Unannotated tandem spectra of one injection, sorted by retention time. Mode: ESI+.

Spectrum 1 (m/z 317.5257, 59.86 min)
217.3020 ... 31
271.2128 ... 80
299.1801 ... 100

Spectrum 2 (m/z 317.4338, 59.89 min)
272.1165 ... 100

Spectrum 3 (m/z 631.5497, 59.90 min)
307.2111 ... 13
326.8672 ... 24
343.1481 ... 8
349.2418 ... 8
357.2422 ... 9
367.2731 ... 6
375.2732 ... 17
387.3672 ... 6
416.1793 ... 7
426.2731 ... 5
440.9611 ... 10
454.2428 ... 4
482.8993 ... 13
493.0369 ... 5
493.2375 ... 6
494.1286 ... 10
494.3167 ... 4
495.1742 ... 10
496.0234 ... 4
518.0548 ... 13
524.4298 ... 11
537.8689 ... 4
560.9644 ... 10
561.1854 ... 5
600.3986 ... 5
602.4294 ... 6
609.0858 ... 19
611.4459 ... 8
613.7735 ... 10
621.3045 ... 10
627.4347 ... 14
628.1659 ... 31
628.4427 ... 100
628.8054 ... 37
629.5152 ... 19

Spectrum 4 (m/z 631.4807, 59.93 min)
290.9923 ... 6
317.2104 ... 9
387.3040 ... 4
393.1484 ... 7
436.8978 ... 4
442.2112 ... 11
455.9297 ... 13
478.7742 ... 8
493.0547 ... 12
494.2729 ... 8
495.1807 ... 6
495.8358 ... 10
514.9297 ... 10
516.2423 ... 11
517.2728 ... 6
529.7144 ... 20
530.3693 ... 7
545.1536 ... 6
553.4678 ... 9
569.3987 ... 4
577.8047 ... 23
596.3989 ... 9
608.7740 ... 14
609.1193 ... 14
626.9286 ... 5
627.4865 ... 5
628.0680 ... 100
628.3491 ... 29
629.1550 ... 4

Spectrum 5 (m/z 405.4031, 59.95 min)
204.1796 ... 13
208.0849 ... 9
254.1469 ... 4
264.0853 ... 13
268.2108 ... 10
268.9732 ... 15
269.9919 ... 4
274.9916 ... 15
293.1935 ... 100
296.2741 ... 10
320.0210 ... 3
321.1664 ... 38
322.1468 ... 4
332.1954 ... 40
335.1704 ... 66
336.2745 ... 62
337.1219 ... 18
345.1282 ... 18
346.9299 ... 13
347.1516 ... 28
356.1483 ... 8
359.0743 ... 41
360.0858 ... 28
373.2104 ... 6
376.9296 ... 11
386.2721 ... 3
387.3034 ... 4

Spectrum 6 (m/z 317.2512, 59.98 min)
256.1163 ... 100

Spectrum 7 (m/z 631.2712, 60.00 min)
304.1795 ... 5
314.0227 ... 13
319.2735 ... 22
325.2723 ... 5
375.1791 ... 14
381.9601 ... 12
415.1483 ... 10
416.1173 ... 4
419.0536 ... 4
425.1353 ... 5
427.2106 ... 4
429.3346 ... 4
431.1484 ... 6
481.4617 ... 5
493.2107 ... 16
494.0532 ... 5
495.0235 ... 11
501.3360 ... 34
527.4659 ... 5
530.3358 ... 6
538.1489 ... 3
546.1494 ... 6
561.0892 ... 11
562.1249 ... 7
563.0776 ... 17
563.2357 ... 6
568.3362 ... 22
584.4301 ... 17
611.3052 ... 17
626.8962 ... 25
627.5223 ... 23
628.1163 ... 100
628.7864 ... 25
629.5066 ... 8

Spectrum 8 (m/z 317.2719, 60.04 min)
206.1467 ... 69
215.1147 ... 42
274.1486 ... 100

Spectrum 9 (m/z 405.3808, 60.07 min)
202.8337 ... 4
219.0202 ... 4
235.0854 ... 10
277.1487 ... 37
288.1796 ... 31
291.0227 ... 7
293.0099 ... 26
293.2652 ... 14
296.2727 ... 8
301.1794 ... 6
316.1795 ... 11
321.1793 ... 18
323.2421 ... 36
331.1477 ... 11
335.1866 ... 100
335.3159 ... 9
336.2103 ... 6
336.9915 ... 7
338.0227 ... 5
359.1600 ... 59
360.3349 ... 5
369.2408 ... 5
387.2416 ... 9
388.3049 ... 22
391.3675 ... 13

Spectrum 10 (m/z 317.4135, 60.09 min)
232.8357 ... 100
255.1786 ... 13
273.1164 ... 24
299.1483 ... 44

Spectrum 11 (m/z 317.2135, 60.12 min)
259.1795 ... 100

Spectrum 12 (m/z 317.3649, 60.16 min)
271.1719 ... 11
299.0860 ... 100

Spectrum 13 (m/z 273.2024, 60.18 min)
204.0546 ... 52
217.0545 ... 100
254.2832 ... 95

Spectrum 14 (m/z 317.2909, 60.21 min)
273.0535 ... 100
276.1673 ... 10

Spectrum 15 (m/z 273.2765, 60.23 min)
229.1051 ... 100

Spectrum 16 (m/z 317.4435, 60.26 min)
224.2420 ... 100

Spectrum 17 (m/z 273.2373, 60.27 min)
215.0799 ... 100

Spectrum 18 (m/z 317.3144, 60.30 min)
271.0859 ... 73
272.9923 ... 100

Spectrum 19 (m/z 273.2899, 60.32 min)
226.9922 ... 100
255.2401 ... 24

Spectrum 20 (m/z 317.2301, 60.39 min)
249.9599 ... 64
298.1799 ... 100

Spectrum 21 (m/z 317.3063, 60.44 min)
261.1011 ... 100
271.1481 ... 8

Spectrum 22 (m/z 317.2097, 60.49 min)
249.8747 ... 56
260.0829 ... 100
271.0625 ... 11
298.0502 ... 52

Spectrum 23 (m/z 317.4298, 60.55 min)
217.0231 ... 24
226.1179 ... 16
256.2739 ... 100
261.1170 ... 55
271.2419 ... 67
284.9609 ... 32
298.2412 ... 15

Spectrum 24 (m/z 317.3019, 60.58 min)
261.0177 ... 11
298.1479 ... 100

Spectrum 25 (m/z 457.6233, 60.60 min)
217.0231 ... 15
232.1481 ... 4
232.9984 ... 20
237.0541 ... 4
261.0887 ... 47
262.0673 ... 7
275.0909 ... 8
304.9048 ... 4
313.1035 ... 100
313.2799 ... 10
314.1202 ... 26
320.9451 ... 20
322.2422 ... 13
330.2112 ... 9
343.2590 ... 7
344.2417 ... 4
345.1693 ... 24
345.3869 ... 4
346.3103 ... 5
369.1551 ... 28
370.2109 ... 22
373.0970 ... 4
377.2419 ... 4
383.2301 ... 5
385.0856 ... 9
387.2249 ... 4
389.0745 ... 29
389.2966 ... 6
390.1998 ... 7
400.3660 ... 4
411.3377 ... 17
421.2143 ... 3
430.0853 ... 7
440.4206 ... 11
441.3451 ... 7
443.1792 ... 5

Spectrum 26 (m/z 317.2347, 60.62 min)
245.0521 ... 31
255.0854 ... 93
282.2731 ... 100

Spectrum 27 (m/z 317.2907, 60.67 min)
248.9296 ... 100
255.1166 ... 31

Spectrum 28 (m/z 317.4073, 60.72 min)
249.8043 ... 84
273.3358 ... 64
299.1796 ... 100

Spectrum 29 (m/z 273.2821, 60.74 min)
254.2107 ... 100

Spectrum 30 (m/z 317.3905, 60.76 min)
209.9918 ... 29
248.7728 ... 100

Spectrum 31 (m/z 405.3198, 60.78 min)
223.0536 ... 4
259.1159 ... 9
268.8980 ... 8
278.1472 ... 4
289.0613 ... 12
293.0965 ... 82
295.0856 ... 7
321.2109 ... 33
335.1902 ... 100
336.1752 ... 13
336.3320 ... 4
337.0858 ... 4
359.1219 ... 39
360.3359 ... 10
369.2111 ... 12
389.1169 ... 7

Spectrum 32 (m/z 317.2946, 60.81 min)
248.8037 ... 100
271.0529 ... 49

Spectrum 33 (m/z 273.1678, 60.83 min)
254.1478 ... 100

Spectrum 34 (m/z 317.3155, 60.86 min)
230.9797 ... 7
245.2104 ... 100

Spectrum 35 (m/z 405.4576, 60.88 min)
203.2109 ... 8
207.1793 ... 17
277.1351 ... 3
293.1712 ... 84
294.1216 ... 8
295.3043 ... 7
320.1166 ... 11
321.2037 ... 30
325.1484 ... 5
331.0692 ... 7
333.3354 ... 6
335.1741 ... 100
336.2112 ... 8
336.8989 ... 10
345.1483 ... 8
359.1799 ... 34
359.9297 ... 8
360.2158 ... 4
363.1168 ... 3
388.3153 ... 14
389.3362 ... 15

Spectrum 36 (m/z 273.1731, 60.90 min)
254.2114 ... 100

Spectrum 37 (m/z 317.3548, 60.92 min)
249.1474 ... 100

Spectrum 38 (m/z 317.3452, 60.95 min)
273.1476 ... 55
301.3356 ... 100

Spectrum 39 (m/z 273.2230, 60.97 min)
229.0838 ... 100

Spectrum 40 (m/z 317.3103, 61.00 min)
258.8633 ... 100

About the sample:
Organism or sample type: Salinispora
Instrument: amaZon X
Preparation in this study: Crude extracts of Salinispora cultures analysed by LC-MS/MS in positive mode on an amaZon X ion-trap instrument.
Run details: method: positive mode, amaZon X ion trap; material: crude extract of culture
Project: Salinispora species from Brazil
MassIVE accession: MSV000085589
